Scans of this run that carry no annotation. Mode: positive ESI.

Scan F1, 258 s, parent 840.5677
840.5650:999;
822.5526:118;
184.0736:114;
781.4960:28;
657.5069:19;
806.5532:17;
804.5330:12;
185.0769:10;
681.5010:8;
699.5109:7;
794.5146:6

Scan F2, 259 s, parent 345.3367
328.0816:999;
328.1929:294;
98.9846:233;
328.0542:163;
241.0726:140;
327.0764:130;
328.0159:98;
153.0632:89;
244.1228:85;
251.9974:57;
216.0234:53;
174.9846:48;
59.0643:42;
287.1048:31;
154.0751:22

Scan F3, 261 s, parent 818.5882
818.5784:999;
800.5709:232;
184.0726:157;
759.4541:27;
635.4586:18;
677.4603:11;
782.5506:8;
641.4983:7;
718.4973:6;
815.9758:6;
659.5200:6;
652.3894:6;
593.3149:6;
678.4578:6;
775.4315:6

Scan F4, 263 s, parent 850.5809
850.5783:999;
184.0727:135;
832.5767:82;
690.4664:39;
665.5125:35;
385.2713:32;
791.4905:30;
386.2745:26;
792.5713:25;
832.5067:16;
774.5474:14;
792.5400:12;
704.4835:11;
816.5802:8;
820.5370:7;
667.4869:7;
833.5641:7;
847.8580:7;
185.0794:6;
667.4614:5;
341.3112:5

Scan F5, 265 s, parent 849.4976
849.5086:999;
385.2723:403;
791.5617:379;
184.0726:306;
831.5576:288;
773.5382:163;
832.5835:148;
815.5779:128;
814.5577:109;
790.5074:105;
831.4855:79;
831.5937:73;
831.5153:67;
757.5446:61;
652.5047:54;
832.5573:53;
666.5018:48;
185.0773:45;
790.4827:43;
572.4818:39;
521.2554:38;
490.4665:36

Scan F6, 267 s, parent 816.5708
798.5490:999;
184.0725:702;
782.5594:464;
657.5056:182;
780.5228:172;
639.4954:162;
675.5132:119;
341.3029:116;
479.3712:75;
728.4764:51;
477.3552:40;
566.3740:33;
185.0754:32;
621.4827:30;
620.3922:29;
257.1872:27;
698.4330:27;
612.3818:26;
813.9542:25;
764.5125:24;
602.3778:23;
737.4730:23

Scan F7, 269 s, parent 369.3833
369.3831:999;
324.3226:665;
327.2971:54;
283.2560:40;
270.1385:33;
351.2122:30;
156.0648:30;
155.0823:30;
338.3371:29;
282.1748:27;
113.0322:25;
225.1036:24;
352.1849:22;
81.0696:21;
57.0726:17;
84.0815:15

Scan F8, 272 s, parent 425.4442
88.1133:999;
425.4390:446;
88.0780:80;
407.3874:66;
184.0735:52;
240.1535:41;
367.2139:39;
239.1484:38;
365.3373:31;
416.7634:25;
408.3323:25;
365.3082:23;
57.0742:23;
178.1133:22;
155.0661:20

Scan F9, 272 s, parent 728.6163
391.2816:999;
149.0238:410;
279.1566:152;
167.0337:135;
184.0736:89;
261.1489:57;
391.3146:55;
113.1356:36;
338.3266:31;
587.4676:26;
693.5164:22;
587.4238:21

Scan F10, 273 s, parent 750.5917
413.2645:999;
184.0712:114;
360.3288:30;
732.4605:23;
575.4969:22;
301.1422:21

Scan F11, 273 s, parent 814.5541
814.5484:999;
796.5395:259;
184.0731:182;
780.5475:123;
655.4891:66;
673.4991:54;
778.5303:28;
341.3048:19;
726.4721:19;
395.3148:15;
755.4803:9;
779.5377:8;
594.3750:6;
771.4640:6

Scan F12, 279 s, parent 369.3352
324.3246:999;
327.2865:680;
369.3342:388;
310.1688:179;
95.0846:116;
285.2797:86;
155.0745:71;
327.3204:61;
285.2706:57;
59.0648:52;
109.1077:47;
351.2198:42;
169.0410:29;
123.1188:25;
88.1110:21;
352.2005:21;
83.0880:21

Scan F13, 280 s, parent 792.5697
792.5655:999;
184.0725:177;
597.4828:75;
774.5513:71;
758.5582:27;
651.4655:16;
651.5313:14;
694.5388:7;
676.4501:7;
734.5763:7;
439.3408:7;
311.2618:6;
757.5629:5;
385.2770:5

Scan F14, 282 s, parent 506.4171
489.3114:999;
506.4236:813;
377.1881:632;
88.1135:462;
321.1205:284;
265.0685:193;
489.2826:175;
433.2366:165;
433.2497:165;
116.1040:110;
471.2343:98;
377.2187:66;
184.0632:61;
98.0960:34;
116.1129:24;
446.3484:24

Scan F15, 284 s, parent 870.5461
870.5468:999;
580.3581:139;
184.0722:102;
626.3629:97;
811.4888:34;
687.4740:17;
812.5458:14;
387.2857:10;
852.5876:10;
852.4982:9;
640.3555:8;
810.5046:7;
867.8121:6;
783.4290:6;
810.5461:5;
478.3076:5

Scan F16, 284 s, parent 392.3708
149.0234:999;
150.0265:516;
167.0340:121;
280.1628:72;
168.0368:58;
71.0873:40;
332.3154:31;
279.1598:30;
57.0735:29;
300.2909:29;
113.1319:23;
121.0288:22

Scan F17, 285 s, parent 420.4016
149.0236:999;
150.0252:554;
403.3744:507;
385.3429:454;
313.0094:378;
325.0437:351;
385.1176:333;
276.1686:325;
184.0712:320;
71.0884:300;
403.3893:284;
127.1508:231;
367.3411:230;
360.3275:188;
128.1556:164;
57.0741:148;
151.0961:148;
86.1022:138;
337.0785:117;
411.7829:115;
392.2997:112;
167.0350:110

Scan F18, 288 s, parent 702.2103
684.5698:999;
702.2040:663;
184.0714:550;
683.5724:359;
522.5023:235;
521.5211:221;
355.0685:219;
445.1208:197;
429.0879:193;
265.2736:174;
264.2680:162;
281.0492:144;
266.9997:131;
185.0740:130;
371.1007:128;
371.0869:126;
341.0205:114;
667.1722:113;
355.0850:108;
503.4970:100;
520.5007:100;
186.0758:82

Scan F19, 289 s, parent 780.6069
682.5563:999;
700.5666:253;
520.5058:240;
264.2686:196;
639.4951:102;
502.4962:98;
762.5043:92;
746.5050:48;
184.0734:47;
538.5162:37;
621.4846:36;
704.4577:26

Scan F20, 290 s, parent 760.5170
184.0720:999;
726.5018:548;
585.4846:476;
742.4882:260;
341.3048:252;
742.5625:222;
601.4733:184;
642.4150:130;
519.4044:109;
583.4719:71;
724.4863:70;
575.4929:49;
574.4695:37;
724.5156:30;
157.1038:25;
351.2526:24

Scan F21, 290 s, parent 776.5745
776.5700:999;
758.5603:254;
184.0719:210;
742.5695:79;
635.5115:18;
635.4641:12;
477.3549:11;
341.3071:9;
688.4843:9;
617.5037:6;
759.5809:5

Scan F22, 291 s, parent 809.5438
791.5693:999;
184.0721:320;
624.5049:147;
185.0771:55

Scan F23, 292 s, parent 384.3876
367.3563:999;
384.3877:685;
349.3485:270;
59.0626:148;
366.3712:148;
57.0740:119;
191.1824:117;
213.1844:114;
269.2473:113;
283.2606:110;
199.1662:106;
311.2896:105;
255.2309:97;
227.2019:91;
241.2166:88;
163.1478:84;
195.1729:81;
143.1049:80;
265.2538:79;
331.3386:77;
255.1231:72;
227.1181:67

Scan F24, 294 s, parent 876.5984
858.5867:999;
876.5922:879;
534.4861:700;
696.5342:431;
516.4742:348;
599.5008:242;
262.2516:161;
552.4952:88;
714.5453:82;
504.4727:77;
859.5262:49;
518.4918:31;
818.5794:28;
250.2524:28;
184.0735:23;
280.2603:20

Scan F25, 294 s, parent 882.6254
824.5696:999;
184.0710:264;
806.5656:193;
790.5712:79;
697.5204:49;
822.5350:37;
697.4934:33;
788.5571:31;
864.5574:30;
720.5453:27;
823.5455:26;
864.5943:23

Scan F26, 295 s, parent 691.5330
691.5342:999;
184.0717:265;
656.4786:85;
673.5176:82;
413.2618:60;
674.4078:29;
638.4592:28;
550.4337:17;
314.2683:13;
631.2898:9;
340.3508:7

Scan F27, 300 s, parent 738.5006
738.4955:999;
549.4843:185;
597.4853:155;
184.0712:93;
375.2475:74;
313.2718:44;
364.2604:25;
720.4897:24;
736.1367:19;
185.0770:15;
623.4816:15;
721.5095:12;
143.0852:11;
267.2049:10;
348.3294:10;
339.2864:10;
736.1936:9;
721.4819:9;
455.2347:7;
279.2620:7;
203.1425:6

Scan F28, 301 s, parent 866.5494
848.5714:999;
184.0725:771;
808.5750:388;
627.5288:282;
832.5763:203;
790.5688:182;
820.5435:87;
830.5632:73;
341.3055:64;
849.5516:50;
506.3575:48;
624.4988:38;
688.4482:37;
623.4992:36

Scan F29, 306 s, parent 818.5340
623.4987:999;
800.5742:651;
784.5790:485;
184.0726:422;
782.5608:63;
730.4965:62;
508.2991:43;
385.2698:31;
313.2736:30;
490.2872:23

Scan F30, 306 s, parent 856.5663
856.5640:999;
566.3760:153;
184.0719:130;
612.3860:83;
798.5619:53;
838.5439:12;
626.3992:11;
425.3218:9;
780.5530:8;
838.5917:7;
579.5161:6;
341.3055:5;
820.5327:5

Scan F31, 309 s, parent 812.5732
623.4995:999;
812.5613:589;
795.5214:189;
671.5594:152;
627.5189:36;
600.5033:33;
184.0724:29;
387.2847:25;
313.2718:25;
794.5583:21

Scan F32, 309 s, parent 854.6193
184.0721:999;
577.5054:789;
576.5047:309;
837.5288:238;
796.5424:230;
575.5019:210;
836.5773:196;
751.5117:178;
623.5018:95;
851.8790:91;
836.6132:90;
820.5870:79;
836.5455:77;
808.5410:54;
767.5210:47;
826.5085:46;
836.5223:46;
185.0743:44;
826.5343:44;
599.4919:43;
248.0312:39;
710.4744:38

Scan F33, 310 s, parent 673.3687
655.5177:999;
548.0345:685;
184.0694:529;
86.1058:90

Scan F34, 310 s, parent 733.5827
675.5387:999;
184.0728:360;
592.4937:97;
574.4871:32;
715.5113:26;
657.5212:23

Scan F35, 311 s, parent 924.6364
866.5815:999;
924.6302:617;
848.5749:343;
184.0732:240;
832.5875:154;
518.5005:100;
842.5784:86;
848.6046:86;
864.5771:85;
907.5728:82;
628.5347:65;
623.4850:55;
906.5506:47;
627.5179:35;
625.5325:35;
823.5458:35;
500.4785:34;
906.5054:30;
625.4998:30;
652.5507:26;
907.7169:24;
906.5946:24

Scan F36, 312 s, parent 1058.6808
1058.6748:999;
572.5225:358;
554.5132:123;
896.6144:107;
1041.6658:99;
572.5543:30;
536.4902:26;
896.6461:24;
1023.6290:21;
1050.1466:16;
1041.5974:16;
1040.6469:16;
1022.6213:15;
1005.5912:15;
623.5199:12;
300.2860:11;
767.5369:9;
734.5679:9;
734.6100:9;
264.2686:8

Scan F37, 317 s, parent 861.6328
843.5951:999;
519.4933:598;
681.5437:385;
518.4891:246;
262.2529:188;
699.5556:129;
263.2561:124;
501.4839:103;
537.5037:92;
601.5158:79;
680.5425:62;
676.5338:46;
500.4820:37;
536.5017:33;
844.5435:22;
698.5547:21;
489.4843:20

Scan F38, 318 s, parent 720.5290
720.5284:999;
500.4795:95;
518.4901:76;
690.9910:68;
184.0734:56;
680.4250:32;
691.4941:30;
280.2613:19;
501.4820:15;
461.7900:14;
650.4336:13;
519.4984:13;
262.2495:12;
654.4114:11;
558.5054:10;
681.4327:8;
185.0744:7;
346.0123:6;
718.2377:6;
540.5005:6;
418.2001:6;
718.7367:5

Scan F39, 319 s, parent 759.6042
701.5541:999;
184.0730:290;
618.5121:22

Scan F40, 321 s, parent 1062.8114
701.5511:999;
723.5356:731;
1062.8070:633;
1045.6906:231;
184.0726:184;
702.5561:120;
664.4659:111;
724.5388:101;
540.4688:82;
557.5308:64;
559.5381:45;
558.5428:42;
1044.6587:35;
712.5342:27;
847.5032:26;
665.4535:22;
556.5327:21;
539.5162:21

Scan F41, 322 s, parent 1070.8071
1070.7965:999;
720.5272:95;
863.4850:26;
721.0269:23;
812.0604:15;
690.9920:11;
518.4857:11;
1052.6683:9;
461.7898:8;
500.4734:7;
1067.3925:6;
701.5432:6;
1067.3643:5;
184.0743:5

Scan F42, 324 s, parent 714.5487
696.5331:999;
599.5009:744;
184.0729:666;
534.4850:356;
516.4769:292;
262.2517:278;
573.4735:121;
504.4755:92;
518.4882:92;
697.4707:91;
506.4989:66;
552.4904:61;
250.2514:56;
702.5606:48;
280.2628:47;
701.5518:47;
500.4784:39;
668.4283:35;
263.2354:32;
501.4822:31;
684.9924:31;
679.4999:30

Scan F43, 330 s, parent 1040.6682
1040.6550:999;
1022.6490:504;
536.5015:409;
518.4912:127;
860.6066:71;
264.2668:58;
698.5538:55;
554.5135:51;
878.6177:37;
860.5798:35;
506.4876:26;
520.5102:13

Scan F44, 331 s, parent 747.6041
689.5518:999;
184.0729:268;
747.5985:181

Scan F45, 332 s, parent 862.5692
804.5460:999;
844.6042:315;
520.5024:262;
184.0731:165;
682.5581:117;
264.2690:106;
585.5189:90;
538.5117:63;
700.5644:43;
502.4946:37;
845.5508:35;
677.5497:25

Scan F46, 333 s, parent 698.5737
680.5413:999;
518.4903:515;
262.2523:409;
500.4801:154;
536.5001:91;
280.2631:50;
250.2525:38;
502.4956:30;
488.4798:25;
264.2671:24

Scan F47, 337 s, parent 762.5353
621.4844:999;
577.5161:588;
184.0730:138;
704.5715:20

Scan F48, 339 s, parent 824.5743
824.5727:999;
184.0730:220;
806.5646:180;
790.5680:85;
788.5505:32;
639.5281:27;
764.5217:13;
238.0823:11;
482.3571:9;
683.4987:8;
625.5134:6;
463.3430:6;
629.5351:6;
125.0000:6;
464.3443:6;
623.4984:6;
821.9561:5

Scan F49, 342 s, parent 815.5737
815.5701:999;
184.0726:191;
630.5480:40;
757.5551:29;
185.0755:23;
674.5098:12;
798.5425:11;
628.5370:10;
797.5466:7;
125.0002:6;
629.5480:6;
629.5209:5;
812.9677:5

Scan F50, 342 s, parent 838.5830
653.5362:999;
652.5332:212;
651.5306:125;
780.5488:54;
184.0735:39;
697.5026:30

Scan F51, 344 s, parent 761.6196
703.5717:999;
184.0733:314;
576.5035:25

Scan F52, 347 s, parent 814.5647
814.5594:999;
629.5394:592;
628.5338:122;
184.0735:106;
627.5323:77;
342.3083:32;
756.5562:25;
673.5046:24;
341.3068:24;
343.3120:16

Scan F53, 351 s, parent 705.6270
184.0732:999;
185.0761:513;
186.0776:254;
687.5639:90;
125.0005:56;
703.3223:46;
86.0985:23

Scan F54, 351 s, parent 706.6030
184.0732:999;
185.0762:354;
186.0775:298;
187.0807:44;
688.5679:42;
125.0007:33;
704.3253:20

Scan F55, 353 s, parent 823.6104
765.5551:999;
184.0724:198;
628.5321:127;
764.5485:83;
185.0753:32;
651.5222:22

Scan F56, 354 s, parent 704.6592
184.0726:999;
185.0749:460;
686.5615:146;
125.0001:103;
702.3253:67;
86.0982:39

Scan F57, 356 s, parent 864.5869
864.5853:999;
806.5631:694;
184.0728:215

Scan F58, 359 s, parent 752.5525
752.5489:999;
184.0729:140;
611.4919:118;
609.5229:93;
597.4874:38;
597.4656:22;
313.2697:17;
325.2748:15;
735.5456:12;
735.5150:12;
597.5198:9;
583.4994:6;
468.3287:5

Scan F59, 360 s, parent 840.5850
840.5820:999;
782.5629:240;
184.0733:131;
655.5515:75;
654.5486:20;
653.5544:11;
653.5294:7

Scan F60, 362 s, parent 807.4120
184.0732:999;
185.0753:325;
804.9907:215;
125.0008:106;
184.9633:57;
86.0986:44;
184.8572:42;
497.3406:35;
496.3371:33;
624.5002:27;
551.3284:24;
166.0632:22

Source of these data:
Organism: Mus musculus
Health: control
Enos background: +/+
Genotype: db/m
Material: kidney
Title: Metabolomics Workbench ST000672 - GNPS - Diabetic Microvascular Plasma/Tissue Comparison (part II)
